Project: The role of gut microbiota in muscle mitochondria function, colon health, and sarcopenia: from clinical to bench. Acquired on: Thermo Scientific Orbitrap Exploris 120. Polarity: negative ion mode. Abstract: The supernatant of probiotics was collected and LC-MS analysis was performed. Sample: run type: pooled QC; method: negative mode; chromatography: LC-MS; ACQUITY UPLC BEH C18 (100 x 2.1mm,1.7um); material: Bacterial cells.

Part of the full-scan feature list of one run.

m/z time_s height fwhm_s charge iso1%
111.0 19 1.8e7 2 - -
182.0 19 4.8e6 3 - -
144.0 19 4.2e6 3 - -
281.2 20 9.2e7 3 1 19
255.2 20 5.7e7 2 1 18
283.3 20 3.9e7 3 1 20
279.2 20 1.2e7 3 1 19
129.1 20 1.1e7 4 - -
157.1 20 9.4e6 2 - -
299.3 20 8.4e6 2 1 21
121.0 20 8.1e6 2 1 7
253.2 20 6.9e6 2 1 14
228.1 20 5.8e6 3 - -
410.2 20 5.2e6 2 - -
293.2 20 4.9e6 3 1 18
199.2 20 4.0e6 3 - -
171.1 20 3.7e6 3 - -
227.2 20 3.4e6 2 - -
184.1 20 2.6e6 2 1 23
147.0 21 2.7e6 3 - -
225.1 21 4.7e6 3 1 12
259.1 23 5.9e7 4 1 15
221.0 23 3.9e6 6 - -
519.2 23 2.6e6 3 1 32
233.0 24 2.7e6 4 - -
182.0 25 5.4e6 3 1 8
87.0 25 4.1e6 5 - -
281.2 25 6.7e7 3 1 19
283.3 25 2.9e7 3 1 18
279.2 25 8.4e6 2 1 21
413.3 25 8.3e6 3 1 26
124.0 25 3.9e6 3 - -
240.0 25 3.1e6 3 - -
255.2 26 5.3e7 2 1 17
387.3 26 1.1e7 2 1 23
181.1 26 8.9e6 3 - -
253.2 26 7.1e6 3 1 15
151.0 26 6.8e6 3 1 18
415.3 26 5.4e6 3 1 23
258.0 26 5.0e6 3 - -
242.1 27 1.2e7 2 - -
191.1 27 8.2e6 3 1 7
225.0 27 5.0e6 2 - -
198.2 27 4.3e6 2 - -
276.1 27 3.7e6 9 - -
189.0 27 3.2e6 4 - -
228.1 27 1.7e7 3 1 4
171.1 27 1.2e7 2 1 11
184.1 27 7.6e6 3 1 10
347.2 27 7.5e6 3 - -
108.0 27 6.5e6 3 - -
297.2 27 5.1e6 3 1 27
287.1 27 3.6e6 4 - -
149.0 27 3.2e6 3 - -
94.0 27 2.6e6 3 - -
129.1 28 5.4e7 3 1 6
299.3 28 3.4e7 2 1 19
225.1 28 2.0e7 3 1 13
180.1 28 7.1e6 3 - -
268.1 28 7.1e6 3 - -
95.0 28 5.3e6 3 1 5
179.0 28 3.3e6 3 - -
259.1 29 2.8e8 5 1 15
519.2 29 3.5e7 3 1 31
157.1 29 3.2e7 3 - -
293.2 29 2.0e7 3 1 18
275.1 29 1.3e7 3 - -
309.1 29 6.0e6 3 1 17
241.1 29 4.9e6 2 - -
535.3 29 4.6e6 2 1 32
233.0 29 3.4e6 3 - -
176.0 29 3.4e6 3 - -
319.1 29 2.8e6 3 1 17
203.1 30 5.1e6 3 1 13
143.1 30 4.9e6 2 - -
175.0 30 2.9e6 6 - -
214.1 30 2.8e6 8 - -
80.9 31 2.6e7 4 - -
78.9 31 2.3e7 4 - -
256.1 31 4.6e6 3 - -
213.1 31 4.4e6 3 - -
348.1 31 4.0e6 3 1 25
359.0 31 3.7e6 3 1 9
357.0 31 3.6e6 3 - -
158.2 31 3.1e6 2 - -
127.0 31 2.8e6 4 1 17
277.1 31 7.8e6 6 - -
124.0 33 2.6e7 3 - -
190.1 33 5.3e6 5 - -
234.1 33 8.9e6 5 1 14
242.1 33 7.6e6 3 - -
115.0 33 5.9e6 5 - -
153.1 33 5.4e6 3 - -
286.1 33 3.6e6 3 - -
73.0 33 3.5e6 3 - -
169.1 34 3.8e7 3 1 8
199.1 34 2.4e7 3 - -
125.0 34 1.4e7 3 1 5
83.0 34 6.8e6 5 1 4
155.1 34 3.0e6 3 - -
200.1 35 2.1e7 6 1 9
156.1 35 9.2e6 6 - -
195.0 35 8.9e6 4 1 10
221.1 35 3.3e6 3 1 25
203.1 35 1.2e7 3 1 11
183.1 35 2.8e6 5 - -
161.0 36 2.0e7 3 1 7
299.0 36 8.0e6 4 1 7
269.1 36 4.0e6 7 1 12
232.0 36 2.6e6 4 - -
233.1 37 1.0e7 5 - -
89.0 37 7.9e6 18 1 4
325.1 37 6.1e6 3 1 23
218.0 37 2.5e6 5 - -
101.0 37 2.3e7 4 1 5
238.1 37 1.5e7 4 1 11
230.1 37 1.5e7 4 - -
283.1 37 9.1e6 5 1 15
315.3 37 9.0e6 3 1 19
71.0 37 6.3e6 4 1 3
313.2 37 5.9e6 6 1 22
299.2 37 3.9e6 4 1 15
119.0 37 3.7e6 3 1 10
111.0 38 1.7e8 3 1 4
186.1 38 1.1e7 7 - -
142.1 38 5.4e6 6 - -
245.0 38 5.0e6 3 - -
248.1 38 3.1e6 5 - -
244.0 38 2.7e6 4 - -
262.1 38 2.5e6 3 - -
115.1 39 6.5e6 3 - -
275.1 39 2.8e6 4 - -
129.0 39 1.2e7 5 - -
272.1 39 7.7e6 3 - -
85.0 39 4.1e6 6 - -
242.1 39 3.3e6 3 - -
187.1 39 2.7e6 3 - -
226.1 40 1.1e8 3 1 11
151.0 40 4.1e6 5 - -
185.1 40 3.3e6 5 - -
155.1 40 2.9e6 3 - -
260.1 41 1.7e7 3 1 15
219.1 41 1.5e7 4 1 12
241.1 41 9.7e6 4 - -
407.1 41 9.6e6 3 1 22
153.1 41 9.1e6 3 - -
73.0 41 4.1e6 4 - -
165.1 41 2.5e8 7 1 10
183.1 41 8.1e6 4 - -
645.3 41 3.2e6 4 1 29
353.1 41 2.5e6 5 1 23
147.0 42 2.7e7 6 1 10
240.1 43 4.2e7 5 - -
249.1 43 4.7e6 3 - -
263.1 43 3.5e6 4 - -
295.1 43 3.3e7 4 1 13
235.1 43 1.3e7 4 1 11
401.2 43 3.3e6 3 1 23
689.4 43 2.8e6 6 1 33
168.1 44 4.8e7 6 1 9
334.1 44 5.6e6 4 1 18
274.1 44 4.2e6 4 - -
150.1 45 5.5e6 6 - -
184.1 45 5.8e6 4 - -
162.1 46 4.3e6 6 - -
215.1 47 4.0e6 11 - -
121.0 47 8.6e6 5 - -
153.1 47 5.0e6 4 - -
183.1 47 3.2e6 4 - -
365.1 47 3.1e6 4 1 17
227.1 47 2.6e6 4 - -
182.1 47 2.6e6 5 - -
733.4 47 2.6e6 5 1 41
131.1 48 1.4e8 9 1 6
212.1 48 1.5e7 4 1 10
234.1 48 1.4e7 11 - -
244.1 48 1.2e7 4 1 9
233.1 49 9.9e6 3 - -
101.1 49 9.0e6 3 1 5
272.1 49 5.2e6 9 1 17
216.1 49 4.8e6 11 - -
191.0 49 4.9e6 6 1 15
161.1 49 4.6e6 11 - -
321.1 49 4.1e6 3 - -
241.1 49 2.6e6 12 - -
271.1 51 8.5e6 3 - -
387.1 53 3.7e6 5 1 25
201.0 53 2.9e6 11 - -
299.1 53 2.7e6 5 - -
274.1 54 1.2e7 4 1 18
210.1 54 1.3e7 5 1 10
87.0 57 6.7e8 12 1 3
95.0 58 5.0e7 5 1 1
321.1 60 5.6e6 5 1 16
292.1 60 4.5e6 4 - -
233.1 61 1.1e8 3 1 13
337.1 62 5.1e6 9 1 17
158.0 62 3.5e6 9 - -
127.1 62 3.3e6 5 - -
218.1 62 3.0e6 13 - -
197.0 62 8.1e6 15 1 7
249.1 63 3.0e7 6 1 13
200.1 64 1.4e7 13 - -
190.1 64 7.6e6 12 - -
283.1 64 3.9e6 6 1 16
71.0 64 3.0e6 15 - -
166.1 64 2.7e6 11 - -
113.0 66 4.7e6 17 - -
204.1 66 3.4e6 11 - -
170.0 67 2.7e7 11 1 6
126.0 67 1.9e7 11 - -
210.1 68 2.3e7 5 1 10
117.1 70 2.9e7 13 - -
147.0 73 2.0e7 10 1 7
161.0 74 1.1e7 9 1 7
235.1 75 3.5e6 5 - -
185.0 77 4.2e6 5 - -
279.0 78 2.1e8 2 - -
134.0 78 2.9e7 6 1 6
391.1 78 4.1e6 5 1 20
276.1 78 2.7e6 7 - -
279.0 80 4.0e8 5 1 10
281.0 80 1.3e8 6 1 10
243.1 80 6.2e7 6 1 10
312.1 80 1.1e7 7 1 16
111.0 80 5.0e6 6 - -
314.1 80 4.1e6 7 1 13
327.1 85 3.1e6 5 - -
283.1 86 3.2e6 6 1 16
199.0 86 2.6e6 9 - -
135.0 86 3.7e7 6 1 6
171.0 86 8.3e6 6 - -
92.9 86 3.3e6 23 - -
173.0 86 2.8e6 6 - -
235.0 87 3.1e6 9 - -
302.1 88 7.2e8 7 1 10
304.1 88 2.2e8 7 1 12
240.0 91 9.1e6 4 1 7
242.0 91 3.0e6 4 - -
213.0 92 7.4e6 5 - -
159.0 92 7.2e6 11 1 7
299.1 92 6.9e6 4 1 9
238.0 92 2.7e6 11 - -
271.1 94 7.1e6 7 - -
192.1 98 5.2e7 3 1 11
185.0 98 2.3e7 3 1 8
236.1 98 1.5e7 3 1 13
243.1 98 5.6e6 3 1 16
166.0 98 5.0e6 3 1 15
188.1 98 4.9e6 4 1 14
365.9 98 3.4e6 3 - -
277.2 99 3.9e7 3 1 16
227.0 99 1.5e7 3 1 8
257.1 99 1.3e7 3 1 12
152.0 99 6.3e6 3 1 4
285.1 99 6.2e6 3 1 14
295.1 99 4.3e6 3 1 16
287.1 99 3.7e6 7 - -
313.1 99 3.0e6 3 1 15
202.1 100 2.1e7 4 1 10
249.1 100 1.4e7 4 1 9
161.0 100 1.2e7 11 - -
241.1 100 1.1e7 3 1 12
75.0 100 6.5e6 3 - -
133.1 101 7.1e7 7 1 6
206.1 101 2.4e7 3 1 11
87.0 101 5.8e6 21 - -
233.1 102 3.5e7 3 - -
269.1 102 1.9e7 6 1 11
196.1 102 4.0e6 3 - -
103.0 103 1.1e7 5 1 5
159.0 103 9.0e6 4 - -
283.1 103 3.3e6 4 1 14
233.1 104 6.4e7 3 1 13
309.1 104 1.3e7 4 1 13
328.2 104 1.0e7 5 1 16
341.1 104 8.3e6 5 1 13
342.2 104 6.0e6 6 1 17
311.1 104 4.2e6 4 - -
378.2 104 2.8e6 8 1 20
343.1 104 2.6e6 5 1 12
273.2 104 4.0e6 7 - -
220.1 105 4.8e6 4 1 13
334.0 106 3.8e7 4 1 9
181.1 106 2.0e7 4 - -
527.3 106 5.2e6 5 1 32
140.0 106 3.5e6 3 - -
290.1 107 1.2e7 5 1 17
326.1 107 9.2e6 5 1 15
129.0 108 9.5e6 3 - -
422.2 108 6.5e6 4 1 30
263.1 108 2.1e7 4 1 15
243.2 109 3.5e7 6 1 13
158.1 109 3.1e7 5 - -
192.0 110 3.8e7 7 1 7
261.1 110 3.0e7 4 1 12
114.1 110 5.5e6 7 - -
182.0 110 4.1e6 4 - -
101.0 110 3.5e6 16 - -
174.0 110 3.2e6 11 - -
215.0 111 1.7e7 7 1 6
217.0 111 6.1e6 7 - -
266.1 111 2.8e6 3 1 12
183.1 112 1.1e7 3 - -
179.1 112 6.8e6 7 - -
178.1 112 5.4e6 3 - -
299.1 112 5.3e6 5 1 13
316.2 112 3.6e6 5 1 22
388.2 112 1.3e7 3 1 22
188.1 112 4.0e6 4 1 9
424.2 112 3.9e6 3 1 21
113.0 112 3.2e6 9 - -
176.0 113 6.5e6 4 - -
231.1 113 4.5e6 4 - -
249.1 113 2.6e6 5 - -
226.1 114 8.5e6 4 1 10
352.2 114 2.8e6 3 1 14
172.1 114 3.2e7 4 1 8
312.2 114 6.1e6 6 1 18
130.1 114 4.4e6 5 - -
328.2 114 4.4e6 5 1 15
357.1 114 2.7e6 5 - -
98.0 116 1.1e7 23 - -
159.0 116 7.6e6 4 1 7
327.1 116 6.2e6 3 - -
89.0 116 3.2e7 9 1 3
177.0 116 2.0e7 7 - -
170.1 116 9.7e6 4 - -
354.2 116 9.0e6 4 1 20
390.2 116 3.3e6 3 1 23
229.2 117 2.8e7 2 - -
190.1 118 1.2e7 4 1 7
388.2 118 3.4e6 4 - -
229.2 119 1.3e8 4 1 12
207.1 119 1.4e7 4 1 9
259.1 119 4.2e6 5 - -
459.3 120 3.3e6 3 1 27
372.2 120 3.3e6 3 1 17
162.0 121 3.0e6 4 - -
148.0 121 2.6e6 4 - -
425.2 122 3.0e6 5 1 22
302.2 122 3.0e6 3 - -
170.1 122 4.4e6 4 - -
247.1 123 1.2e7 3 1 10
390.2 123 4.0e6 3 1 18
354.2 124 8.8e6 5 1 19
159.0 125 3.3e6 4 - -
190.0 126 3.0e6 3 - -
151.0 126 4.8e7 4 1 6
144.1 127 3.3e6 6 1 8
372.2 127 2.8e6 5 1 16
267.1 129 2.1e7 4 1 11
293.2 129 8.8e6 4 1 16
417.2 129 8.2e6 3 1 21
300.2 129 4.9e6 4 1 18
344.2 130 4.7e6 6 1 17
235.1 130 2.9e6 3 1 13
425.3 130 4.1e6 4 1 24
503.3 130 3.7e6 4 1 34
320.2 130 2.8e6 3 1 16
556.3 132 2.9e6 5 1 39
275.1 132 2.7e7 3 1 15
215.1 132 1.7e7 3 1 10
616.3 132 5.1e6 2 - -
265.1 132 5.0e6 3 1 12
551.2 132 4.6e6 2 1 26
340.2 133 1.7e7 3 1 18
376.2 133 3.3e6 3 1 24
201.0 134 2.9e6 8 - -
89.0 134 1.1e9 4 1 4
402.1 134 5.4e6 3 1 17
409.2 134 5.0e6 4 1 19
279.1 134 3.9e6 3 1 14
187.0 135 9.9e7 6 1 6
186.0 135 2.5e7 6 - -
221.0 135 4.9e6 7 - -
229.1 135 4.0e6 3 1 12
122.0 135 3.2e6 3 - -
302.0 135 9.5e6 3 - -
489.3 135 8.6e6 5 1 23
213.1 135 5.1e6 4 1 11
286.2 136 4.2e6 5 1 19
87.0 136 4.0e6 7 - -
330.2 137 1.0e7 5 1 16
164.1 137 3.1e6 3 1 10
241.1 138 1.0e8 3 1 12
483.2 138 1.6e7 3 1 23
745.4 138 2.9e6 3 1 45
314.1 139 1.0e7 3 1 17
155.0 139 5.0e6 3 1 5
265.1 139 4.0e6 3 - -
227.1 139 8.8e6 3 1 12
887.5 139 4.1e6 5 1 58
245.1 140 3.0e6 5 1 9
105.0 140 2.7e6 3 - -
147.1 141 9.7e6 3 1 7
326.2 142 1.3e7 3 1 16
586.3 143 6.4e6 3 1 30
259.1 143 3.2e7 3 1 11
201.1 143 3.2e7 3 1 10
